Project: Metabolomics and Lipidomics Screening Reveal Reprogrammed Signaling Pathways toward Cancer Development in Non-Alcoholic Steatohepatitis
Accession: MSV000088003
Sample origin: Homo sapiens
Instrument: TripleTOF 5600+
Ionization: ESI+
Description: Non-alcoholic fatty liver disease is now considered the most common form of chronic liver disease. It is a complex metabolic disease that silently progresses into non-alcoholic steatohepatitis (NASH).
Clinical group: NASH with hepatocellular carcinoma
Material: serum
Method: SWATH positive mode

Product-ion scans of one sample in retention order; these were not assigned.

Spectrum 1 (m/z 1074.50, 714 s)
mz = 204.088, intensity = 21 | mz = 274.094, intensity = 100 | mz = 292.103, intensity = 54 | mz = 1052.173, intensity = 17 | mz = 1052.409, intensity = 27 | mz = 1052.500, intensity = 17 | mz = 1067.063, intensity = 16 | mz = 1072.582, intensity = 20 | mz = 1072.757, intensity = 25 | mz = 1072.921, intensity = 37

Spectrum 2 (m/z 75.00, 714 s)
mz = 50.016, intensity = 4 | mz = 51.020, intensity = 8 | mz = 53.001, intensity = 11 | mz = 53.038, intensity = 4 | mz = 55.054, intensity = 7 | mz = 56.965, intensity = 4 | mz = 58.062, intensity = 6 | mz = 58.865, intensity = 4 | mz = 59.048, intensity = 100 | mz = 60.045, intensity = 2 | mz = 60.055, intensity = 4 | mz = 60.080, intensity = 6 | mz = 61.027, intensity = 15 | mz = 69.042, intensity = 14 | mz = 70.062, intensity = 5 | mz = 72.081, intensity = 4

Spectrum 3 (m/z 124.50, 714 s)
mz = 58.066, intensity = 40 | mz = 59.049, intensity = 59 | mz = 59.073, intensity = 22 | mz = 65.038, intensity = 24 | mz = 70.066, intensity = 14 | mz = 72.082, intensity = 26 | mz = 73.065, intensity = 43 | mz = 79.054, intensity = 17 | mz = 93.058, intensity = 20 | mz = 95.086, intensity = 13 | mz = 103.056, intensity = 14 | mz = 106.066, intensity = 18 | mz = 109.011, intensity = 16 | mz = 114.091, intensity = 13 | mz = 118.088, intensity = 100 | mz = 119.085, intensity = 20 | mz = 121.031, intensity = 12 | mz = 122.096, intensity = 24

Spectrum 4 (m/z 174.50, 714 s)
mz = 77.040, intensity = 35 | mz = 84.959, intensity = 43 | mz = 91.055, intensity = 43 | mz = 95.086, intensity = 39 | mz = 96.952, intensity = 48 | mz = 105.070, intensity = 44 | mz = 107.046, intensity = 34 | mz = 114.962, intensity = 70 | mz = 133.063, intensity = 50 | mz = 135.043, intensity = 51 | mz = 142.994, intensity = 89 | mz = 149.021, intensity = 100 | mz = 157.104, intensity = 34 | mz = 162.114, intensity = 64 | mz = 163.036, intensity = 56 | mz = 166.086, intensity = 35 | mz = 170.096, intensity = 47 | mz = 171.103, intensity = 53

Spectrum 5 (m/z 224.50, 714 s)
mz = 69.069, intensity = 15 | mz = 73.065, intensity = 12 | mz = 77.036, intensity = 15 | mz = 91.054, intensity = 14 | mz = 93.068, intensity = 15 | mz = 129.068, intensity = 13 | mz = 145.102, intensity = 20 | mz = 149.022, intensity = 65 | mz = 155.072, intensity = 13 | mz = 159.062, intensity = 23 | mz = 165.055, intensity = 15 | mz = 177.052, intensity = 13 | mz = 177.127, intensity = 13 | mz = 205.157, intensity = 100 | mz = 207.164, intensity = 15 | mz = 211.132, intensity = 19 | mz = 217.105, intensity = 16 | mz = 220.181, intensity = 33

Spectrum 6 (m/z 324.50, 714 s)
mz = 85.028, intensity = 23 | mz = 112.898, intensity = 19 | mz = 115.054, intensity = 21 | mz = 169.101, intensity = 16 | mz = 187.122, intensity = 26 | mz = 201.055, intensity = 68 | mz = 210.094, intensity = 23 | mz = 212.095, intensity = 15 | mz = 215.120, intensity = 100 | mz = 216.124, intensity = 17 | mz = 255.118, intensity = 21 | mz = 269.132, intensity = 19 | mz = 300.221, intensity = 16 | mz = 302.237, intensity = 25 | mz = 307.264, intensity = 17 | mz = 314.232, intensity = 56 | mz = 315.141, intensity = 54 | mz = 318.133, intensity = 21

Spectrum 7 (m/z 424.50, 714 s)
mz = 112.897, intensity = 26 | mz = 121.100, intensity = 21 | mz = 139.111, intensity = 22 | mz = 185.116, intensity = 100 | mz = 295.107, intensity = 28 | mz = 315.250, intensity = 27 | mz = 385.316, intensity = 56 | mz = 386.316, intensity = 22 | mz = 399.251, intensity = 22 | mz = 402.282, intensity = 35 | mz = 403.317, intensity = 24 | mz = 405.190, intensity = 39 | mz = 407.175, intensity = 36 | mz = 409.192, intensity = 44 | mz = 411.182, intensity = 29 | mz = 414.284, intensity = 28 | mz = 415.310, intensity = 21 | mz = 419.183, intensity = 25

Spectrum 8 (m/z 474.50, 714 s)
mz = 73.047, intensity = 25 | mz = 147.063, intensity = 30 | mz = 207.031, intensity = 35 | mz = 221.083, intensity = 23 | mz = 295.103, intensity = 39 | mz = 297.113, intensity = 23 | mz = 341.016, intensity = 100 | mz = 342.020, intensity = 35 | mz = 343.015, intensity = 24 | mz = 369.120, intensity = 29 | mz = 429.087, intensity = 64 | mz = 430.088, intensity = 29 | mz = 445.115, intensity = 93 | mz = 446.118, intensity = 63 | mz = 453.206, intensity = 46 | mz = 455.219, intensity = 23 | mz = 459.189, intensity = 26 | mz = 461.178, intensity = 24

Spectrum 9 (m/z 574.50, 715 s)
mz = 349.291, intensity = 30 | mz = 367.298, intensity = 31 | mz = 385.308, intensity = 57 | mz = 386.310, intensity = 34 | mz = 416.341, intensity = 41 | mz = 543.314, intensity = 41 | mz = 551.191, intensity = 36 | mz = 559.282, intensity = 54 | mz = 561.245, intensity = 33 | mz = 561.333, intensity = 100 | mz = 562.338, intensity = 55 | mz = 563.289, intensity = 100 | mz = 564.290, intensity = 50 | mz = 564.347, intensity = 32 | mz = 565.323, intensity = 47 | mz = 567.295, intensity = 38 | mz = 569.307, intensity = 63 | mz = 571.278, intensity = 35

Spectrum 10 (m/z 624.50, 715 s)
mz = 221.085, intensity = 22 | mz = 355.072, intensity = 67 | mz = 357.071, intensity = 23 | mz = 367.300, intensity = 21 | mz = 385.312, intensity = 85 | mz = 403.319, intensity = 51 | mz = 439.344, intensity = 20 | mz = 461.327, intensity = 26 | mz = 561.346, intensity = 23 | mz = 597.359, intensity = 22 | mz = 605.314, intensity = 20 | mz = 610.187, intensity = 100 | mz = 611.189, intensity = 51 | mz = 612.188, intensity = 38 | mz = 613.188, intensity = 32 | mz = 613.311, intensity = 29 | mz = 615.376, intensity = 27 | mz = 616.378, intensity = 35

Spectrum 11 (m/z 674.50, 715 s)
mz = 355.075, intensity = 7 | mz = 429.096, intensity = 12 | mz = 477.298, intensity = 16 | mz = 529.208, intensity = 12 | mz = 653.329, intensity = 100 | mz = 654.329, intensity = 40 | mz = 655.344, intensity = 18 | mz = 656.357, intensity = 10 | mz = 657.347, intensity = 14 | mz = 663.316, intensity = 9 | mz = 665.244, intensity = 8 | mz = 666.361, intensity = 7 | mz = 667.260, intensity = 9 | mz = 667.957, intensity = 7 | mz = 668.067, intensity = 8 | mz = 668.360, intensity = 8 | mz = 672.268, intensity = 14 | mz = 672.367, intensity = 9

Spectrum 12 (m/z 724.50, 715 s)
mz = 187.105, intensity = 29 | mz = 311.016, intensity = 21 | mz = 515.108, intensity = 45 | mz = 516.112, intensity = 25 | mz = 517.116, intensity = 27 | mz = 702.362, intensity = 52 | mz = 711.329, intensity = 24 | mz = 712.362, intensity = 26 | mz = 713.386, intensity = 22 | mz = 716.299, intensity = 22 | mz = 717.250, intensity = 23 | mz = 717.341, intensity = 35 | mz = 719.309, intensity = 54 | mz = 720.393, intensity = 23 | mz = 720.497, intensity = 27 | mz = 721.212, intensity = 100 | mz = 722.219, intensity = 45 | mz = 722.426, intensity = 24

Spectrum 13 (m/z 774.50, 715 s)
mz = 751.189, intensity = 48 | mz = 751.300, intensity = 100 | mz = 751.417, intensity = 44 | mz = 751.523, intensity = 41 | mz = 752.319, intensity = 70 | mz = 755.387, intensity = 71 | mz = 756.386, intensity = 63 | mz = 757.393, intensity = 51 | mz = 758.225, intensity = 76 | mz = 758.407, intensity = 70 | mz = 759.223, intensity = 75 | mz = 760.212, intensity = 55 | mz = 760.425, intensity = 43 | mz = 761.208, intensity = 37 | mz = 764.483, intensity = 43 | mz = 766.111, intensity = 53 | mz = 767.482, intensity = 46 | mz = 771.466, intensity = 37

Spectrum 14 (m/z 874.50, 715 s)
mz = 274.096, intensity = 98 | mz = 292.105, intensity = 92 | mz = 850.472, intensity = 66 | mz = 851.443, intensity = 45 | mz = 852.563, intensity = 100 | mz = 852.705, intensity = 53 | mz = 853.410, intensity = 49 | mz = 854.321, intensity = 45 | mz = 855.084, intensity = 77 | mz = 855.216, intensity = 53 | mz = 855.346, intensity = 49 | mz = 855.721, intensity = 45 | mz = 857.445, intensity = 59 | mz = 860.344, intensity = 49 | mz = 860.450, intensity = 57 | mz = 861.439, intensity = 57 | mz = 866.536, intensity = 91 | mz = 868.541, intensity = 61

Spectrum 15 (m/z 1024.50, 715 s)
mz = 274.095, intensity = 64 | mz = 292.102, intensity = 58 | mz = 657.240, intensity = 51 | mz = 1001.951, intensity = 55 | mz = 1003.471, intensity = 65 | mz = 1012.591, intensity = 51 | mz = 1013.401, intensity = 45 | mz = 1013.866, intensity = 55 | mz = 1014.634, intensity = 45 | mz = 1015.477, intensity = 73 | mz = 1015.797, intensity = 57 | mz = 1016.514, intensity = 67 | mz = 1017.392, intensity = 47 | mz = 1018.429, intensity = 45 | mz = 1018.950, intensity = 84 | mz = 1019.527, intensity = 100 | mz = 1021.520, intensity = 96 | mz = 1022.638, intensity = 45

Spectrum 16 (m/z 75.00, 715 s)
mz = 53.003, intensity = 14 | mz = 53.038, intensity = 3 | mz = 54.007, intensity = 3 | mz = 55.054, intensity = 7 | mz = 58.027, intensity = 7 | mz = 59.050, intensity = 100 | mz = 60.059, intensity = 5 | mz = 60.081, intensity = 5 | mz = 61.028, intensity = 5 | mz = 61.040, intensity = 12 | mz = 63.992, intensity = 3 | mz = 65.041, intensity = 4 | mz = 67.056, intensity = 3 | mz = 69.047, intensity = 18 | mz = 70.062, intensity = 6 | mz = 72.039, intensity = 3 | mz = 72.082, intensity = 7

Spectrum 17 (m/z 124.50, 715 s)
mz = 58.064, intensity = 77 | mz = 59.047, intensity = 45 | mz = 59.070, intensity = 15 | mz = 65.037, intensity = 24 | mz = 72.080, intensity = 25 | mz = 73.065, intensity = 37 | mz = 77.038, intensity = 15 | mz = 79.052, intensity = 17 | mz = 91.052, intensity = 16 | mz = 105.070, intensity = 10 | mz = 107.077, intensity = 29 | mz = 108.078, intensity = 12 | mz = 116.064, intensity = 13 | mz = 118.085, intensity = 100 | mz = 119.088, intensity = 10 | mz = 121.026, intensity = 29 | mz = 121.088, intensity = 12 | mz = 122.094, intensity = 15

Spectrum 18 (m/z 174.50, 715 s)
mz = 55.054, intensity = 56 | mz = 59.048, intensity = 32 | mz = 73.065, intensity = 57 | mz = 84.955, intensity = 48 | mz = 93.069, intensity = 39 | mz = 105.067, intensity = 35 | mz = 114.959, intensity = 90 | mz = 130.065, intensity = 44 | mz = 135.040, intensity = 31 | mz = 135.102, intensity = 30 | mz = 142.991, intensity = 79 | mz = 149.023, intensity = 100 | mz = 151.085, intensity = 31 | mz = 152.141, intensity = 41 | mz = 162.107, intensity = 44 | mz = 163.040, intensity = 44 | mz = 170.100, intensity = 33 | mz = 171.143, intensity = 44

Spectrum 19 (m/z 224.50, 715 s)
mz = 91.053, intensity = 16 | mz = 111.117, intensity = 14 | mz = 129.069, intensity = 17 | mz = 133.097, intensity = 22 | mz = 147.120, intensity = 15 | mz = 149.024, intensity = 96 | mz = 155.070, intensity = 17 | mz = 157.114, intensity = 14 | mz = 158.030, intensity = 16 | mz = 159.065, intensity = 28 | mz = 165.053, intensity = 27 | mz = 173.087, intensity = 19 | mz = 177.055, intensity = 31 | mz = 205.159, intensity = 100 | mz = 211.133, intensity = 18 | mz = 217.106, intensity = 16 | mz = 219.175, intensity = 31 | mz = 220.184, intensity = 31

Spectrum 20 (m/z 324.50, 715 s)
mz = 111.117, intensity = 22 | mz = 112.896, intensity = 19 | mz = 199.173, intensity = 20 | mz = 201.055, intensity = 70 | mz = 215.120, intensity = 59 | mz = 255.158, intensity = 20 | mz = 281.138, intensity = 21 | mz = 283.191, intensity = 20 | mz = 285.128, intensity = 20 | mz = 287.143, intensity = 23 | mz = 301.144, intensity = 38 | mz = 302.237, intensity = 28 | mz = 303.119, intensity = 22 | mz = 305.098, intensity = 20 | mz = 313.236, intensity = 20 | mz = 314.233, intensity = 100 | mz = 315.141, intensity = 54 | mz = 318.138, intensity = 29

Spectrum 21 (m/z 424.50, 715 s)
mz = 112.895, intensity = 44 | mz = 133.087, intensity = 37 | mz = 149.023, intensity = 52 | mz = 185.117, intensity = 52 | mz = 221.090, intensity = 46 | mz = 295.100, intensity = 46 | mz = 296.105, intensity = 37 | mz = 385.312, intensity = 48 | mz = 402.286, intensity = 100 | mz = 403.287, intensity = 43 | mz = 403.322, intensity = 42 | mz = 409.197, intensity = 95 | mz = 410.126, intensity = 42 | mz = 411.209, intensity = 48 | mz = 412.298, intensity = 47 | mz = 413.153, intensity = 54 | mz = 416.258, intensity = 38 | mz = 420.144, intensity = 43

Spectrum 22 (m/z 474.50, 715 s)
mz = 147.066, intensity = 22 | mz = 221.084, intensity = 32 | mz = 281.049, intensity = 22 | mz = 295.102, intensity = 23 | mz = 341.017, intensity = 98 | mz = 342.018, intensity = 32 | mz = 343.019, intensity = 25 | mz = 359.024, intensity = 20 | mz = 369.125, intensity = 25 | mz = 429.091, intensity = 70 | mz = 430.094, intensity = 25 | mz = 445.119, intensity = 100 | mz = 446.118, intensity = 47 | mz = 447.124, intensity = 39 | mz = 453.191, intensity = 48 | mz = 459.177, intensity = 20 | mz = 462.143, intensity = 21 | mz = 464.150, intensity = 23

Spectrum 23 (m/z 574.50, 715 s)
mz = 222.032, intensity = 24 | mz = 385.307, intensity = 56 | mz = 416.335, intensity = 28 | mz = 537.274, intensity = 27 | mz = 543.314, intensity = 33 | mz = 551.214, intensity = 37 | mz = 557.201, intensity = 20 | mz = 559.266, intensity = 52 | mz = 561.262, intensity = 29 | mz = 561.341, intensity = 51 | mz = 562.350, intensity = 21 | mz = 563.288, intensity = 100 | mz = 563.415, intensity = 21 | mz = 564.282, intensity = 27 | mz = 565.240, intensity = 39 | mz = 567.288, intensity = 23 | mz = 568.289, intensity = 27 | mz = 569.295, intensity = 28

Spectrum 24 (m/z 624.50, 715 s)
mz = 355.069, intensity = 74 | mz = 356.073, intensity = 38 | mz = 385.311, intensity = 74 | mz = 386.317, intensity = 22 | mz = 403.325, intensity = 36 | mz = 439.350, intensity = 22 | mz = 561.339, intensity = 23 | mz = 579.364, intensity = 23 | mz = 601.267, intensity = 23 | mz = 605.306, intensity = 25 | mz = 610.186, intensity = 100 | mz = 611.194, intensity = 63 | mz = 612.189, intensity = 51 | mz = 613.191, intensity = 22 | mz = 613.323, intensity = 24 | mz = 615.375, intensity = 52 | mz = 616.372, intensity = 39 | mz = 618.393, intensity = 34

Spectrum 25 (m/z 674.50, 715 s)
mz = 341.017, intensity = 8 | mz = 430.096, intensity = 7 | mz = 461.162, intensity = 7 | mz = 477.298, intensity = 12 | mz = 629.228, intensity = 6 | mz = 647.237, intensity = 7 | mz = 653.332, intensity = 100 | mz = 654.337, intensity = 45 | mz = 655.339, intensity = 22 | mz = 656.360, intensity = 9 | mz = 657.347, intensity = 10 | mz = 665.271, intensity = 9 | mz = 665.851, intensity = 9 | mz = 666.363, intensity = 7 | mz = 668.272, intensity = 7 | mz = 669.301, intensity = 8 | mz = 670.356, intensity = 10 | mz = 672.372, intensity = 8

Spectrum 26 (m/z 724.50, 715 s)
mz = 499.113, intensity = 40 | mz = 515.109, intensity = 83 | mz = 699.282, intensity = 35 | mz = 700.401, intensity = 43 | mz = 702.304, intensity = 44 | mz = 705.276, intensity = 40 | mz = 707.326, intensity = 49 | mz = 711.276, intensity = 58 | mz = 711.371, intensity = 42 | mz = 713.324, intensity = 64 | mz = 714.333, intensity = 41 | mz = 717.380, intensity = 48 | mz = 720.169, intensity = 68 | mz = 720.276, intensity = 58 | mz = 721.212, intensity = 100 | mz = 721.348, intensity = 39 | mz = 722.225, intensity = 43

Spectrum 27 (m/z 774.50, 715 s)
mz = 750.359, intensity = 48 | mz = 751.081, intensity = 41 | mz = 751.191, intensity = 57 | mz = 751.313, intensity = 65 | mz = 751.407, intensity = 67 | mz = 751.522, intensity = 46 | mz = 751.642, intensity = 57 | mz = 755.351, intensity = 51 | mz = 755.387, intensity = 71 | mz = 757.429, intensity = 40 | mz = 758.249, intensity = 100 | mz = 758.485, intensity = 45 | mz = 760.423, intensity = 40 | mz = 761.220, intensity = 81 | mz = 761.459, intensity = 52 | mz = 766.374, intensity = 41 | mz = 767.356, intensity = 43 | mz = 769.347, intensity = 40

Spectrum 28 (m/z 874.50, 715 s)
mz = 274.099, intensity = 100 | mz = 292.107, intensity = 77 | mz = 850.486, intensity = 69 | mz = 852.338, intensity = 66 | mz = 853.443, intensity = 67 | mz = 854.516, intensity = 69 | mz = 854.963, intensity = 85 | mz = 855.209, intensity = 60 | mz = 856.495, intensity = 69 | mz = 857.376, intensity = 92 | mz = 859.497, intensity = 62 | mz = 861.459, intensity = 94 | mz = 864.245, intensity = 67 | mz = 865.484, intensity = 60 | mz = 866.533, intensity = 81 | mz = 867.537, intensity = 61 | mz = 870.422, intensity = 94 | mz = 871.513, intensity = 63

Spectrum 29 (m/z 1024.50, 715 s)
mz = 274.091, intensity = 99 | mz = 685.393, intensity = 68 | mz = 960.237, intensity = 78 | mz = 995.612, intensity = 89 | mz = 1006.633, intensity = 96 | mz = 1007.433, intensity = 73 | mz = 1009.517, intensity = 93 | mz = 1012.027, intensity = 86 | mz = 1013.088, intensity = 67 | mz = 1014.982, intensity = 99 | mz = 1016.451, intensity = 80 | mz = 1016.565, intensity = 83 | mz = 1016.854, intensity = 66 | mz = 1017.513, intensity = 73 | mz = 1019.513, intensity = 97 | mz = 1019.583, intensity = 73 | mz = 1019.949, intensity = 100 | mz = 1020.592, intensity = 70

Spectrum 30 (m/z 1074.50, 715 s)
mz = 204.086, intensity = 21 | mz = 274.090, intensity = 100 | mz = 292.103, intensity = 47 | mz = 1008.537, intensity = 20 | mz = 1052.177, intensity = 21 | mz = 1052.514, intensity = 18 | mz = 1057.315, intensity = 19 | mz = 1057.461, intensity = 19 | mz = 1060.493, intensity = 21 | mz = 1062.943, intensity = 23 | mz = 1064.563, intensity = 25 | mz = 1066.860, intensity = 23 | mz = 1067.525, intensity = 30 | mz = 1072.741, intensity = 32 | mz = 1072.914, intensity = 33
